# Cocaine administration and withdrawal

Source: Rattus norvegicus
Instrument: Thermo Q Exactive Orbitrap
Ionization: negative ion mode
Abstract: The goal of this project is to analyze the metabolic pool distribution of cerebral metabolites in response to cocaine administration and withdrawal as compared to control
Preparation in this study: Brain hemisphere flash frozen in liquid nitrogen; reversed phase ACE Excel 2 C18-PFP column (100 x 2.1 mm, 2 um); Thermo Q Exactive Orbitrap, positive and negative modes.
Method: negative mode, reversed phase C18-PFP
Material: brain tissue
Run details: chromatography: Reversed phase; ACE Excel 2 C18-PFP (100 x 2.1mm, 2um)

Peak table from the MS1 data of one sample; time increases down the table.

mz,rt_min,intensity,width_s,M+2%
121.1,0.71,2.4e4,2,-
349.1,0.71,2.2e4,3,-
552.8,0.71,1.7e4,2,-
109.1,0.71,1.3e4,1,-
719.0,0.71,9.6e3,2,-
103.1,0.71,3.4e4,4,-
544.0,0.71,3.1e4,1,-
524.3,0.71,1.9e4,2,-
378.9,0.71,1.7e4,3,-
710.4,0.71,8.5e3,3,-
842.5,0.71,6.6e3,2,-
540.9,0.72,3.7e4,6,-
677.7,0.72,1.2e4,2,-
857.1,0.72,1.2e4,3,-
895.1,0.72,1.0e4,3,-
670.8,0.72,3.5e4,2,-
676.1,0.72,2.6e4,3,-
176.1,0.72,2.3e4,2,-
327.9,0.72,1.7e4,2,-
518.1,0.72,1.1e4,2,-
894.0,0.72,6.1e3,2,-
708.5,0.73,2.4e4,2,-
780.7,0.73,2.1e4,2,-
714.3,0.73,1.8e4,2,-
959.9,0.73,1.7e4,4,-
698.5,0.73,1.4e4,4,-
876.6,0.73,1.2e4,3,-
792.1,0.73,1.2e4,3,-
146.1,0.73,1.1e4,2,-
947.0,0.73,1.1e4,2,-
523.2,0.73,8.4e3,4,-
237.9,0.73,7.4e3,2,-
644.2,0.73,7.4e3,3,-
528.0,0.73,6.6e3,2,-
620.3,0.73,6.3e3,3,-
765.9,0.73,6.3e3,2,-
547.0,0.74,1.4e4,2,-
986.2,0.74,1.2e4,2,-
877.2,0.74,1.2e4,2,-
805.1,0.74,1.0e4,2,-
529.2,0.74,9.3e3,2,-
655.2,0.74,7.8e3,4,-
761.1,0.74,7.8e3,3,-
645.2,0.74,7.0e3,3,-
970.3,0.74,6.5e3,3,-
198.2,0.74,6.3e3,2,-
979.8,0.74,5.9e3,2,-
715.1,0.75,3.8e4,2,-
883.1,0.75,2.5e4,2,-
618.0,0.75,2.3e4,3,-
818.2,0.75,1.4e4,3,-
941.1,0.75,1.3e4,3,-
991.8,0.75,1.1e4,3,-
702.2,0.75,1.0e4,4,-
412.0,0.75,9.1e3,3,-
97.0,0.75,8.5e3,15,-
754.0,0.75,8.0e3,2,-
726.0,0.75,7.1e3,1,-
850.8,0.75,6.7e3,3,-
697.0,0.75,2.3e4,3,-
608.8,0.75,2.3e4,2,-
355.2,0.75,2.3e4,3,-
701.9,0.75,1.3e4,4,-
696.2,0.75,1.0e4,3,-
993.3,0.75,8.5e3,2,-
625.2,0.75,8.1e3,2,-
320.1,0.75,7.8e3,3,-
707.0,0.75,7.8e3,3,-
220.1,0.75,7.7e3,6,-
650.2,0.75,6.9e3,4,-
99.0,0.75,6.3e3,3,-
215.2,0.75,6.2e3,3,-
129.1,0.76,2.5e4,2,-
423.2,0.76,1.3e4,2,-
800.3,0.76,1.2e4,3,-
367.1,0.76,9.7e3,5,-
313.2,0.76,8.2e3,2,-
562.0,0.76,7.7e3,3,-
100.1,0.76,7.5e3,2,-
858.2,0.76,6.0e3,4,-
886.2,0.76,5.9e3,3,-
844.9,0.77,3.8e4,2,-
362.2,0.77,2.0e4,2,-
949.0,0.77,9.7e3,1,-
703.8,0.77,5.8e3,3,-
347.1,0.77,3.9e4,3,-
158.1,0.77,2.9e4,2,-
159.1,0.77,6.8e3,3,-
225.1,0.78,2.2e4,3,-
233.2,0.78,1.6e4,3,-
658.1,0.79,3.1e4,6,15
174.1,0.79,2.6e4,3,-
144.1,0.79,2.2e4,2,-
443.0,0.79,1.8e4,4,-
188.1,0.79,8.6e3,5,-
264.1,0.79,6.9e3,4,-
486.0,0.79,6.4e3,3,-
316.1,0.80,3.6e4,3,-
365.1,0.80,2.2e4,5,-
648.0,0.80,1.8e4,2,-
605.2,0.80,1.1e4,6,-
448.2,0.80,1.1e4,2,-
160.1,0.80,2.5e4,2,-
413.9,0.80,2.4e4,2,-
756.8,0.80,2.0e4,2,-
278.2,0.80,1.3e4,2,-
351.1,0.80,1.1e4,3,-
372.1,0.80,1.1e4,3,-
251.1,0.80,1.0e4,2,-
259.2,0.80,9.8e3,2,-
705.9,0.80,9.3e3,2,-
441.2,0.80,8.8e3,2,-
528.1,0.80,8.6e3,2,-
196.1,0.80,8.5e3,2,-
442.3,0.80,7.8e3,3,-
274.2,0.80,7.6e3,3,-
767.2,0.80,5.9e3,3,-
242.2,0.80,5.9e3,3,-
299.1,0.81,3.7e4,2,7
506.3,0.81,1.6e4,4,-
187.2,0.81,1.1e4,4,-
239.2,0.81,1.1e4,3,-
216.2,0.81,9.5e3,2,-
305.1,0.81,9.4e3,2,-
262.1,0.81,6.8e3,2,-
267.2,0.81,6.5e3,2,-
217.2,0.82,1.4e4,2,-
548.4,0.82,1.4e4,3,-
691.1,0.82,6.9e3,4,28
551.0,0.82,6.6e3,3,-
485.0,0.83,1.6e4,7,-
132.1,0.83,7.2e3,3,-
385.3,0.83,6.3e3,2,-
396.1,0.83,6.2e3,3,-
425.0,0.83,3.3e4,3,-
256.2,0.83,2.2e4,3,-
771.0,0.83,2.0e4,2,7
335.2,0.83,1.6e4,3,-
146.0,0.83,6.5e3,2,-
839.2,0.83,6.0e3,2,-
383.2,0.84,1.8e4,4,-
705.2,0.84,8.3e3,2,-
201.0,0.84,6.1e3,3,-
892.9,0.86,2.1e4,2,-
601.2,0.86,2.0e4,6,14
700.1,0.86,1.7e4,2,14
620.0,0.86,1.3e4,2,-
197.1,0.87,3.8e4,2,-
194.1,0.87,7.3e3,6,-
238.1,0.87,6.8e3,2,-
327.2,0.87,5.7e3,2,-
292.2,0.88,1.1e4,2,19
756.1,0.88,9.8e3,2,-
325.2,0.88,7.4e3,4,-
683.0,0.88,5.9e3,1,-
222.0,0.89,3.0e4,2,-
215.1,0.89,9.4e3,2,-
236.1,0.89,8.8e3,4,-
206.0,0.90,9.5e3,3,-
359.1,0.90,2.2e4,2,8
276.1,0.90,1.1e4,2,-
246.1,0.91,1.2e4,2,-
647.0,0.91,7.0e3,3,-
387.0,0.92,2.8e4,2,-
455.9,0.92,1.8e4,2,-
302.9,0.92,1.5e4,2,-
249.1,0.92,1.0e4,2,-
108.1,0.92,7.1e3,2,-
245.2,0.92,6.5e3,3,-
172.1,0.93,2.8e4,2,-
262.1,0.93,1.2e4,2,-
414.0,0.93,9.3e3,2,-
248.1,0.93,8.8e3,2,-
533.9,0.93,3.8e4,2,6
233.1,0.93,2.1e4,2,-
838.2,0.93,1.3e4,2,24
217.2,0.93,1.1e4,3,-
710.9,0.94,1.7e4,2,-
765.1,0.94,7.5e3,2,14
587.0,0.94,6.8e3,2,-
296.1,0.94,5.8e3,2,-
318.1,0.95,1.5e4,2,-
605.0,0.95,1.1e4,2,-
798.0,0.95,8.2e3,2,-
763.2,0.96,1.6e4,8,-
862.1,0.97,1.5e4,2,15
199.1,0.97,8.4e3,4,-
222.1,0.97,7.3e3,2,-
612.2,0.97,5.7e3,2,-
606.1,0.98,8.6e3,2,-
346.2,0.99,8.8e3,2,-
309.2,0.99,6.8e3,2,-
265.1,1.00,1.5e4,2,-
817.1,1.00,6.1e3,2,-
197.1,1.01,1.0e4,4,-
867.0,1.01,3.1e4,2,13
949.1,1.01,1.8e4,2,20
710.9,1.01,1.0e4,2,-
205.1,1.01,1.0e4,3,-
826.2,1.01,9.6e3,2,-
871.2,1.01,7.1e3,2,20
187.1,1.02,1.4e4,2,-
357.1,1.02,1.1e4,2,-
853.1,1.02,7.1e3,2,-
245.1,1.03,1.5e4,2,-
971.1,1.03,1.3e4,2,24
892.2,1.03,7.0e3,2,17
408.0,1.04,1.8e4,2,-
236.1,1.04,1.1e4,2,12
487.0,1.04,9.7e3,2,-
424.9,1.04,7.8e3,2,-
909.1,1.04,7.3e3,3,-
372.1,1.05,2.3e4,2,10
547.9,1.05,9.0e3,2,-
147.1,1.07,1.6e4,2,-
342.1,1.07,1.3e4,2,20
102.1,1.07,9.9e3,2,-
299.9,1.07,3.5e4,3,17
299.2,1.07,1.9e4,2,-
817.0,1.07,1.6e4,2,-
310.2,1.07,9.3e3,2,-
249.1,1.07,8.9e3,2,-
448.0,1.07,8.9e3,3,14
167.1,1.07,8.1e3,3,-
195.2,1.07,6.3e3,4,-
303.0,1.08,2.5e4,2,-
631.1,1.08,1.9e4,2,28
154.0,1.08,1.3e4,2,-
196.1,1.08,9.6e3,3,-
345.1,1.08,9.1e3,3,-
296.8,1.08,6.6e3,3,-
318.1,1.08,5.8e3,2,-
497.1,1.08,5.8e3,2,-
978.3,1.09,3.1e4,2,-
628.1,1.09,2.4e4,2,26
230.2,1.09,1.8e4,2,10
262.1,1.09,1.1e4,2,-
259.2,1.09,8.5e3,2,19
729.2,1.09,7.7e3,2,-
397.0,1.10,2.5e4,2,8
625.0,1.10,1.5e4,2,-
256.2,1.10,5.9e3,4,-
245.1,1.11,3.0e4,2,-
394.1,1.11,2.1e4,2,-
413.2,1.11,1.7e4,2,-
215.1,1.11,8.0e3,2,-
376.2,1.11,7.3e3,3,-
217.1,1.12,1.2e4,3,-
402.1,1.12,1.1e4,2,-
145.0,1.12,1.1e4,2,-
767.1,1.12,8.0e3,5,-
872.9,1.12,8.0e3,3,-
405.1,1.12,7.1e3,2,-
253.1,1.12,2.6e4,3,-
271.0,1.12,1.3e4,2,-
121.0,1.13,2.7e4,3,-
918.3,1.13,1.2e4,2,-
347.0,1.13,8.9e3,2,-
791.4,1.14,1.6e4,2,-
242.1,1.14,1.1e4,2,-
337.1,1.14,9.4e3,2,-
254.1,1.15,1.7e4,2,-
366.8,1.15,8.4e3,3,-
849.0,1.15,5.9e3,3,-
362.1,1.16,1.7e4,2,-
251.1,1.19,5.8e3,2,-
995.9,1.20,1.3e4,1,-
168.1,1.20,1.1e4,2,-
553.0,1.20,1.0e4,4,-
355.2,1.20,6.1e3,3,-
286.0,1.20,9.6e3,2,-
322.2,1.20,8.0e3,2,-
665.1,1.21,7.9e3,2,-
767.1,1.21,7.9e3,4,-
233.1,1.21,7.5e3,3,-
577.3,1.22,8.3e3,2,9
276.0,1.23,2.3e4,5,-
925.2,1.23,1.9e4,12,14
962.3,1.23,8.2e3,2,-
360.3,1.23,5.9e3,2,-
542.1,1.23,5.9e3,4,-
216.1,1.24,1.8e4,2,19
359.2,1.24,1.3e4,2,-
361.1,1.24,1.1e4,3,-
248.1,1.24,6.9e3,2,-
995.9,1.25,1.4e4,2,19
180.1,1.25,1.3e4,3,-
405.2,1.27,6.3e3,2,-
544.3,1.29,1.1e4,2,-
358.1,1.30,1.3e4,4,-
235.0,1.30,6.1e3,2,-
494.9,1.31,1.5e4,4,-
206.1,1.31,8.2e3,3,-
329.2,1.31,6.1e3,3,-
245.2,1.32,2.4e4,2,5
277.1,1.32,7.2e3,3,-
236.1,1.32,7.2e3,2,-
929.1,1.32,1.0e4,4,-
495.4,1.32,6.2e3,3,-
461.3,1.34,1.3e4,2,-
181.0,1.34,1.1e4,2,-
230.2,1.34,8.2e3,2,-
396.2,1.34,7.1e3,2,-
210.1,1.34,6.1e3,2,-
149.0,1.35,2.0e4,2,-
335.1,1.35,1.0e4,2,-
309.2,1.35,6.8e3,3,-
337.1,1.36,7.3e3,2,-
197.1,1.36,6.7e3,5,-
398.2,1.36,3.0e4,2,-
499.3,1.36,9.4e3,2,12
137.1,1.36,8.2e3,2,-
582.3,1.36,6.5e3,2,-
656.3,1.37,3.4e4,2,-
273.1,1.37,1.5e4,2,-
491.2,1.37,7.1e3,2,-
370.2,1.38,2.3e4,2,9
385.2,1.38,2.2e4,2,-
379.1,1.38,6.4e3,2,-
344.2,1.39,3.9e4,1,-
841.3,1.39,2.2e4,2,-
329.1,1.39,2.2e4,2,-
884.3,1.39,1.9e4,2,-
545.3,1.39,7.5e3,2,-
936.8,1.39,6.6e3,2,-
883.7,1.39,3.3e4,1,-
964.7,1.39,1.6e4,2,-
148.1,1.39,7.4e3,2,-
922.6,1.39,7.1e3,3,-
842.0,1.39,7.0e3,3,-
930.1,1.39,6.9e3,3,-
788.2,1.39,6.1e3,2,-
401.2,1.40,3.0e4,1,5
581.2,1.40,1.4e4,2,-
661.8,1.40,1.2e4,1,-
362.2,1.40,1.0e4,4,-
982.8,1.40,1.0e4,3,-
957.7,1.40,1.0e4,2,-
224.1,1.40,8.5e3,2,-
274.2,1.41,2.5e4,2,-
188.1,1.41,2.4e4,2,-
116.1,1.41,1.5e4,2,-
358.2,1.41,1.3e4,2,-
260.1,1.42,2.5e4,1,-
472.2,1.42,7.3e3,2,-
194.0,1.42,3.0e4,2,-
440.2,1.42,9.7e3,2,-
588.0,1.43,3.7e4,1,-
289.0,1.43,2.9e4,2,-
343.2,1.43,7.6e3,2,-
155.0,1.44,1.3e4,2,-
341.1,1.44,8.2e3,3,-
200.2,1.44,5.9e3,3,-
423.0,1.44,3.8e4,2,-
329.1,1.44,3.3e4,2,-
424.1,1.44,1.7e4,2,-
482.1,1.44,8.5e3,2,-
306.2,1.44,7.7e3,2,-
360.2,1.44,7.0e3,2,-
370.3,1.44,6.9e3,2,-
264.1,1.44,6.6e3,2,-
381.2,1.45,1.9e4,2,-
553.2,1.45,1.6e4,2,-
404.1,1.45,1.0e4,2,-
261.1,1.45,7.8e3,2,-
417.1,1.45,7.5e3,2,22
342.0,1.45,6.8e3,2,-
173.1,1.45,6.5e3,4,-
893.0,1.45,6.0e3,4,-
723.0,1.46,1.3e4,2,-
621.1,1.46,7.6e3,2,-
298.2,1.46,6.1e3,2,-
726.0,1.46,5.9e3,2,-
528.9,1.46,2.6e4,2,-
146.1,1.46,1.1e4,2,-
461.2,1.46,7.0e3,4,-
592.9,1.46,6.8e3,2,-
88.1,1.46,6.5e3,3,-
380.3,1.47,1.3e4,2,-
116.1,1.47,1.2e4,2,-
622.2,1.47,9.3e3,2,-
316.2,1.47,6.3e3,2,-
471.9,1.47,5.8e3,2,-
459.2,1.47,5.7e3,2,-
232.0,1.48,3.9e4,2,7
454.1,1.48,2.8e4,2,8
290.1,1.48,1.6e4,2,-
231.1,1.48,6.3e3,3,-
673.0,1.48,6.2e3,2,-
422.2,1.48,5.9e3,2,-
160.1,1.49,1.4e4,2,-
769.0,1.49,1.1e4,2,-
317.1,1.49,8.3e3,2,-
331.3,1.49,6.5e3,2,-
383.2,1.49,6.0e3,3,-
400.1,1.49,1.0e4,3,-
272.1,1.49,8.3e3,2,-
482.0,1.49,7.9e3,2,-
495.0,1.49,6.8e3,3,-
236.2,1.50,1.1e4,2,-
